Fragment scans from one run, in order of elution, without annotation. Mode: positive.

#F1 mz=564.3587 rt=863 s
89.0538 <100>
177.1137 <41>
226.9485 <40>
278.2182 <32>
493.3162 <39>
553.8726 <39>
556.3453 <39>
561.3772 <37>
561.5159 <36>
564.3579 <37>

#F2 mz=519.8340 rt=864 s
89.0556 <100>
133.0808 <74>
177.1081 <79>
452.7836 <84>
455.2513 <59>
471.3248 <59>
503.3093 <55>
508.8457 <60>
511.3155 <84>
519.8411 <62>

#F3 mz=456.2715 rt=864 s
133.0833 <7>
144.0738 <11>
209.1168 <7>
218.9119 <6>
232.1275 <7>
363.1755 <8>
389.2212 <10>
451.2254 <9>
453.2236 <9>
456.2703 <100>

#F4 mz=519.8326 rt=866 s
89.0550 <100>
133.0844 <66>
216.9230 <39>
453.2797 <33>
503.3110 <30>
508.8309 <41>
509.3475 <38>
512.3230 <38>
517.3569 <38>
519.8325 <42>

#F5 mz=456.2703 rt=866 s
89.0567 <21>
149.0929 <8>
166.0896 <9>
188.1003 <7>
232.1377 <6>
277.2172 <5>
389.2228 <20>
407.2037 <6>
445.2715 <6>
456.2704 <100>

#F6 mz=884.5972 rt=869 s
89.0555 <7>
131.0695 <5>
133.0854 <11>
233.1906 <17>
277.2223 <8>
713.4480 <15>
867.5654 <10>
868.5791 <6>
882.5902 <5>
884.5948 <100>

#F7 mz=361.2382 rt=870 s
89.0465 <2>
90.9743 <6>
158.9657 <9>
201.8569 <2>
226.0727 <2>
226.9497 <19>
227.9581 <2>
358.0798 <2>
359.2252 <10>
361.2376 <100>

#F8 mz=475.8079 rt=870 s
89.0549 <68>
121.0630 <43>
133.0832 <100>
411.2314 <74>
459.2864 <74>
465.3200 <43>
467.3004 <50>
467.7905 <41>
472.7584 <44>
475.8073 <44>

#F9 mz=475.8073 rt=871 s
89.0560 <65>
133.0821 <82>
277.2141 <70>
298.1706 <46>
409.2495 <42>
411.2313 <100>
411.7321 <45>
459.2912 <85>
467.2960 <63>
475.8095 <44>

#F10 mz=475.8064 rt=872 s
89.0563 <63>
113.1267 <49>
133.0846 <71>
166.0894 <53>
177.1117 <57>
233.1951 <51>
411.2324 <69>
411.7369 <53>
459.2853 <66>
467.2964 <100>

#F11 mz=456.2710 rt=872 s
166.0920 <6>
292.1565 <6>
326.2256 <5>
389.2209 <15>
390.2185 <7>
391.1929 <4>
445.2846 <4>
453.7899 <6>
454.2141 <10>
456.2742 <100>

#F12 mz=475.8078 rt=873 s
89.0562 <100>
133.0854 <87>
177.1162 <54>
221.1382 <77>
408.7527 <63>
411.2261 <43>
467.2910 <50>
467.8014 <58>
472.7623 <39>
475.8086 <43>

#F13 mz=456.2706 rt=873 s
89.0563 <7>
188.1041 <8>
210.1166 <6>
233.1869 <6>
234.1887 <7>
277.2126 <8>
389.2076 <7>
389.7216 <13>
445.2838 <7>
456.2724 <100>

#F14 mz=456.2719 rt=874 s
89.0563 <12>
113.1289 <9>
166.0898 <9>
210.1124 <14>
233.1879 <12>
389.2109 <13>
445.2767 <13>
445.7851 <12>
451.2206 <12>
456.2728 <100>

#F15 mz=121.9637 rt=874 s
79.0496 <4>
121.9633 <100>

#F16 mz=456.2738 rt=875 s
133.0877 <14>
166.0843 <10>
233.1825 <10>
254.1409 <14>
445.2796 <13>
451.2303 <9>
453.7889 <14>
454.2227 <18>
454.2943 <11>
456.2766 <100>

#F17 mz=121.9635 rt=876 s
98.9461 <7>
121.9637 <100>

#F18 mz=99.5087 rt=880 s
78.9870 <5>
87.9997 <39>
88.9983 <11>
97.0067 <100>
98.0021 <24>

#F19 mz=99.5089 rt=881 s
78.9926 <16>
79.9910 <10>
87.0017 <12>
88.0005 <41>
88.9974 <6>
97.0062 <100>
98.0061 <15>

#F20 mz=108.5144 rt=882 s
82.9943 <9>
86.0045 <10>
86.9998 <100>
95.0073 <8>
96.0054 <79>
97.0088 <11>
98.0095 <16>
98.9572 <7>
105.0068 <8>
106.0109 <8>

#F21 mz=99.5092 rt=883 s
78.9992 <13>
87.0010 <29>
88.0002 <49>
88.0188 <8>
88.9972 <8>
90.9440 <7>
93.9483 <7>
96.0061 <26>
97.0070 <100>
98.0058 <14>

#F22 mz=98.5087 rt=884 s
87.0000 <100>
90.9403 <8>
95.0052 <4>
96.0061 <61>
97.0053 <24>

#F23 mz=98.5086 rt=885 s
77.9970 <5>
87.0009 <100>
87.0639 <3>
88.0028 <4>
89.0000 <3>
96.0058 <85>
97.0047 <18>

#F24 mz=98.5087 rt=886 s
77.9900 <3>
87.0000 <100>
96.0061 <57>
97.0057 <10>

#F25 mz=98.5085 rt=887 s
77.9962 <4>
87.0013 <93>
88.0017 <17>
88.0184 <6>
90.9448 <3>
95.0045 <6>
96.0050 <100>
97.0053 <12>

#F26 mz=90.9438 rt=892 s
77.9947 <11>
87.0002 <100>
88.0017 <23>
88.0196 <34>
89.0028 <14>
89.0712 <8>
90.9413 <11>

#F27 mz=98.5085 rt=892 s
77.9994 <3>
85.9998 <5>
87.0005 <100>
90.9443 <6>
95.0092 <4>
96.0058 <80>

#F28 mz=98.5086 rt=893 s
77.9952 <7>
86.0024 <3>
87.0004 <100>
96.0057 <97>
97.0062 <3>

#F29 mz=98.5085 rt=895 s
77.9935 <5>
86.0038 <7>
87.0002 <100>
90.9436 <8>
95.0054 <3>
96.0055 <93>

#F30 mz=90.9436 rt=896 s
77.9950 <21>
86.9299 <11>
86.9995 <100>
87.9978 <44>
88.0212 <22>
88.1047 <23>

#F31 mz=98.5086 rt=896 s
86.9999 <100>
95.0080 <3>
96.0054 <85>
97.0076 <8>

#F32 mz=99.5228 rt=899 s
80.9715 <7>
86.0053 <13>
87.0011 <100>
87.9999 <9>
90.9425 <13>
96.0079 <21>

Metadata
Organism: Citrus sinensis
Instrument: maXis 4G
Extract: ethanol (100%)
Material: leaf
Data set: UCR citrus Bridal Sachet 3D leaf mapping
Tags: citrus, orange, HLB, greening, leaf
Repository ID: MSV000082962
